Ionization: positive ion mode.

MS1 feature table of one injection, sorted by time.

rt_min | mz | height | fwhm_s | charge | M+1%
8.49 | 688.535 | 2.2e4 | 4 | 1 | 39
8.49 | 693.489 | 9.2e3 | 4 | 1 | 36
8.50 | 682.547 | 5.4e3 | 3 | 1 | 37
8.50 | 568.478 | 4.8e3 | 3 | 1 | 28
8.51 | 284.297 | 1.2e4 | 2 | - | -
8.51 | 280.097 | 6.4e3 | 22 | - | -
8.51 | 312.328 | 6.3e3 | 2 | - | -
8.51 | 167.996 | 3.9e3 | 2 | - | -
8.51 | 132.056 | 3.2e3 | 1 | - | -
8.51 | 649.465 | 1.8e4 | 4 | 1 | 35
8.52 | 685.435 | 8.9e3 | 11 | 1 | 41
8.52 | 638.520 | 8.0e3 | 3 | - | -
8.52 | 746.600 | 6.2e3 | 11 | - | -
8.52 | 529.408 | 5.4e3 | 3 | 1 | 32
8.52 | 524.447 | 4.6e3 | 3 | 1 | 33
8.52 | 628.517 | 3.4e3 | 4 | 1 | 45
8.52 | 643.474 | 3.1e3 | 3 | - | -
8.52 | 663.454 | 2.2e4 | 11 | - | -
8.52 | 556.456 | 2.1e4 | 4 | 1 | 29
8.52 | 708.505 | 1.7e4 | 12 | 1 | 39
8.52 | 485.381 | 1.4e4 | 3 | 1 | 24
8.52 | 522.596 | 1.1e4 | 4 | 1 | 35
8.52 | 427.305 | 5.5e3 | 29 | - | -
8.52 | 584.488 | 5.2e3 | 4 | 1 | 34
8.52 | 480.422 | 5.2e3 | 2 | - | -
8.52 | 463.399 | 3.2e3 | 3 | - | -
8.53 | 419.373 | 1.0e4 | 3 | - | -
8.53 | 512.427 | 6.3e3 | 3 | 1 | 35
8.53 | 540.461 | 5.1e3 | 4 | 1 | 31
8.53 | 383.279 | 3.8e3 | 5 | - | -
8.53 | 464.430 | 3.3e3 | 3 | 1 | 31
8.53 | 594.495 | 9.3e3 | 3 | 1 | 34
8.53 | 473.361 | 8.4e3 | 5 | 1 | 26
8.53 | 236.073 | 5.0e3 | 68 | 1 | 14
8.54 | 229.142 | 7.4e3 | 6 | - | -
8.54 | 375.346 | 5.9e3 | 3 | 1 | 23
8.54 | 599.447 | 4.8e3 | 3 | - | -
8.54 | 420.402 | 3.4e3 | 2 | - | -
8.54 | 406.264 | 4.3e3 | 30 | - | -
8.54 | 353.303 | 3.1e3 | 3 | - | -
8.55 | 555.421 | 1.1e4 | 3 | - | -
8.55 | 550.466 | 1.1e4 | 3 | 1 | 28
8.55 | 744.566 | 4.4e3 | 5 | - | -
8.55 | 889.527 | 3.7e3 | 16 | 1 | 50
8.56 | 506.442 | 1.1e4 | 3 | 1 | 29
8.56 | 512.406 | 7.7e3 | 2 | - | -
8.56 | 489.416 | 5.9e3 | 2 | - | -
8.56 | 820.524 | 3.1e3 | 13 | - | -
8.56 | 534.474 | 2.8e3 | 3 | 1 | 30
8.56 | 490.443 | 6.9e3 | 3 | 1 | 27
8.56 | 872.537 | 3.5e3 | 15 | 1 | 50
8.57 | 446.417 | 8.1e3 | 3 | 1 | 26
8.58 | 401.362 | 1.1e4 | 3 | 1 | 24
8.58 | 379.318 | 1.3e4 | 3 | 1 | 24
8.60 | 413.474 | 1.7e4 | 2 | - | -
8.60 | 149.024 | 1.1e4 | 3 | - | -
8.60 | 429.241 | 6.3e3 | 3 | 1 | 22
8.60 | 489.361 | 3.9e3 | 19 | - | -
8.60 | 121.028 | 3.6e3 | 3 | - | -
8.60 | 167.032 | 3.3e3 | 4 | - | -
8.61 | 638.606 | 3.0e3 | 4 | - | -
8.64 | 217.104 | 6.0e3 | 2 | - | -
8.67 | 459.302 | 8.6e3 | 3 | 1 | 29
8.67 | 689.557 | 3.4e3 | 6 | - | -
8.67 | 403.238 | 3.3e3 | 3 | 1 | 26
8.67 | 481.284 | 3.1e3 | 3 | 1 | 32
8.67 | 504.359 | 4.1e3 | 3 | 1 | 31
8.69 | 792.583 | 3.7e3 | 13 | 1 | 47
8.70 | 471.335 | 4.0e3 | 3 | - | -
8.71 | 166.107 | 5.5e3 | 32 | - | -
8.71 | 229.142 | 7.3e3 | 14 | - | -
8.73 | 248.055 | 3.6e3 | 47 | - | -
8.76 | 321.315 | 1.4e4 | 3 | 1 | 23
8.76 | 425.215 | 4.5e3 | 69 | - | -
8.76 | 383.204 | 3.1e3 | 34 | - | -
8.77 | 766.572 | 1.3e4 | 13 | - | -
8.77 | 550.628 | 7.2e3 | 5 | - | -
8.79 | 166.105 | 5.3e3 | 14 | - | -
8.80 | 788.557 | 5.6e3 | 10 | 1 | 51
8.80 | 217.104 | 7.2e3 | 13 | - | -
8.80 | 767.576 | 5.5e3 | 13 | - | -
8.81 | 165.112 | 3.4e3 | 93 | - | -
8.81 | 485.359 | 5.6e3 | 3 | 1 | 33
8.82 | 463.378 | 9.0e3 | 3 | 1 | 26
8.84 | 312.326 | 1.3e4 | 4 | 1 | 20
8.84 | 229.139 | 7.0e3 | 3 | - | -
8.87 | 441.297 | 8.0e3 | 7 | 1 | 26
8.87 | 419.317 | 4.0e3 | 7 | 1 | 30
8.88 | 734.563 | 5.5e3 | 26 | - | -
8.89 | 463.378 | 7.2e3 | 3 | 1 | 29
8.89 | 485.359 | 6.2e3 | 3 | 1 | 28
8.91 | 217.107 | 6.3e3 | 3 | - | -
8.92 | 785.586 | 1.1e4 | 19 | - | -
8.92 | 732.553 | 2.2e4 | 19 | - | -
8.92 | 754.535 | 1.0e4 | 20 | - | -
8.93 | 806.564 | 1.4e4 | 19 | 1 | 41
8.93 | 560.502 | 6.6e3 | 7 | - | -
8.93 | 520.509 | 1.1e4 | 7 | 1 | 34
8.95 | 755.539 | 4.3e3 | 17 | - | -
8.96 | 217.104 | 6.5e3 | 3 | - | -
8.96 | 229.142 | 5.9e3 | 3 | - | -
8.97 | 166.103 | 4.5e3 | 2 | - | -
8.97 | 220.026 | 4.6e3 | 5 | - | -
9.00 | 209.204 | 1.8e4 | 1 | - | -
9.00 | 284.297 | 1.4e4 | 1 | - | -
9.00 | 332.333 | 1.0e4 | 1 | - | -
9.00 | 280.097 | 7.8e3 | 1 | - | -
9.00 | 310.312 | 5.3e3 | 1 | - | -
9.00 | 167.995 | 4.7e3 | 2 | - | -
9.00 | 316.929 | 3.4e3 | 2 | - | -
9.02 | 234.040 | 1.7e4 | 162 | - | -
9.02 | 733.553 | 7.9e3 | 20 | - | -
9.02 | 220.023 | 4.6e3 | 3 | - | -
9.02 | 147.932 | 5.2e3 | 97 | - | -
9.02 | 166.106 | 4.6e3 | 4 | - | -
9.03 | 136.021 | 4.0e3 | 169 | - | -
9.05 | 248.055 | 3.3e3 | 4 | - | -
9.05 | 149.931 | 5.2e3 | 99 | - | -
9.06 | 217.104 | 6.2e3 | 8 | - | -
9.08 | 166.102 | 4.3e3 | 4 | - | -
9.11 | 220.026 | 4.7e3 | 7 | - | -
9.11 | 469.384 | 3.1e3 | 3 | - | -
9.12 | 425.359 | 3.8e3 | 3 | 1 | 36
9.12 | 781.553 | 9.2e3 | 26 | - | -
9.14 | 270.282 | 2.9e3 | 2 | - | -
9.16 | 248.055 | 3.2e3 | 6 | - | -
9.18 | 279.096 | 6.9e3 | 4 | - | -
9.18 | 248.059 | 3.4e3 | 3 | - | -
9.22 | 361.239 | 2.8e3 | 3 | - | -
9.24 | 217.107 | 6.3e3 | 8 | - | -
9.25 | 220.023 | 4.6e3 | 7 | - | -
9.25 | 270.282 | 3.0e3 | 4 | - | -
9.26 | 166.104 | 4.7e3 | 13 | - | -
9.26 | 248.055 | 3.0e3 | 3 | - | -
9.27 | 734.570 | 3.5e3 | 5 | - | -
9.27 | 220.026 | 4.6e3 | 7 | - | -
9.32 | 361.238 | 3.3e3 | 3 | - | -
9.32 | 166.107 | 4.5e3 | 4 | - | -
9.37 | 217.104 | 7.1e3 | 4 | - | -
9.38 | 768.586 | 3.7e3 | 19 | - | -
9.43 | 220.026 | 4.6e3 | 6 | - | -
9.44 | 166.107 | 5.2e3 | 5 | - | -
9.46 | 279.092 | 7.7e3 | 18 | - | -
9.47 | 429.373 | 1.2e4 | 3 | 1 | 34
9.50 | 209.203 | 1.7e4 | 2 | - | -
9.50 | 393.213 | 7.6e3 | 2 | - | -
9.50 | 310.313 | 7.2e3 | 2 | - | -
9.50 | 316.932 | 5.7e3 | 2 | - | -
9.50 | 167.995 | 4.7e3 | 1 | - | -
9.50 | 132.056 | 3.9e3 | 2 | - | -
9.53 | 279.092 | 8.5e3 | 10 | 1 | 18
9.53 | 217.107 | 8.7e3 | 10 | - | -
9.54 | 217.104 | 8.4e3 | 9 | - | -
9.54 | 166.105 | 5.5e3 | 13 | - | -
9.57 | 569.365 | 4.9e3 | 4 | 1 | 33
9.57 | 166.103 | 5.2e3 | 3 | - | -
9.63 | 217.104 | 8.3e3 | 4 | - | -
9.67 | 217.107 | 8.2e3 | 2 | - | -
9.68 | 220.026 | 4.7e3 | 4 | - | -
9.81 | 220.023 | 5.1e3 | 29 | - | -
9.86 | 220.026 | 4.8e3 | 9 | - | -
9.87 | 832.581 | 1.1e4 | 26 | 1 | 45
9.89 | 217.107 | 8.6e3 | 4 | - | -
9.90 | 416.364 | 5.2e3 | 5 | 1 | 29
9.94 | 248.059 | 3.3e3 | 3 | - | -
10.00 | 209.204 | 1.8e4 | 2 | - | -
10.00 | 332.336 | 1.1e4 | 1 | - | -
10.00 | 338.344 | 8.4e3 | 2 | - | -
10.00 | 312.330 | 8.1e3 | 3 | - | -
10.00 | 280.099 | 6.1e3 | 1 | - | -
10.00 | 310.314 | 6.0e3 | 2 | - | -
10.00 | 167.996 | 4.6e3 | 3 | - | -
10.00 | 346.257 | 4.0e3 | 2 | - | -
10.01 | 810.596 | 1.4e4 | 36 | - | -
10.01 | 229.141 | 1.0e4 | 33 | - | -
10.01 | 217.104 | 9.8e3 | 23 | - | -
10.02 | 279.092 | 9.1e3 | 53 | - | -
10.03 | 532.384 | 8.7e3 | 41 | - | -
10.03 | 811.600 | 5.7e3 | 36 | - | -
10.03 | 744.589 | 4.6e3 | 29 | 1 | 45
10.04 | 229.139 | 8.5e3 | 2 | - | -
10.05 | 766.569 | 4.7e3 | 26 | - | -
10.07 | 248.055 | 3.5e3 | 71 | - | -
10.08 | 220.026 | 4.8e3 | 3 | - | -
10.14 | 229.139 | 8.2e3 | 4 | - | -
10.16 | 788.609 | 4.0e3 | 11 | - | -
10.18 | 809.583 | 1.2e4 | 17 | - | -
10.19 | 149.081 | 4.5e3 | 116 | - | -
10.21 | 664.458 | 3.1e3 | 8 | - | -
10.22 | 229.142 | 8.7e3 | 7 | - | -
10.22 | 123.092 | 1.0e4 | 144 | - | -
10.22 | 430.378 | 8.6e3 | 4 | 1 | 22
10.23 | 429.372 | 1.2e4 | 4 | - | -
10.23 | 850.551 | 3.6e3 | 19 | - | -
10.42 | 110.071 | 4.9e3 | 146 | - | -
10.43 | 236.073 | 5.9e3 | 49 | 1 | 15
10.44 | 217.104 | 1.0e4 | 13 | - | -
10.45 | 229.142 | 8.1e3 | 14 | - | -
10.48 | 220.023 | 4.5e3 | 3 | - | -
10.49 | 444.329 | 3.1e3 | 7 | - | -
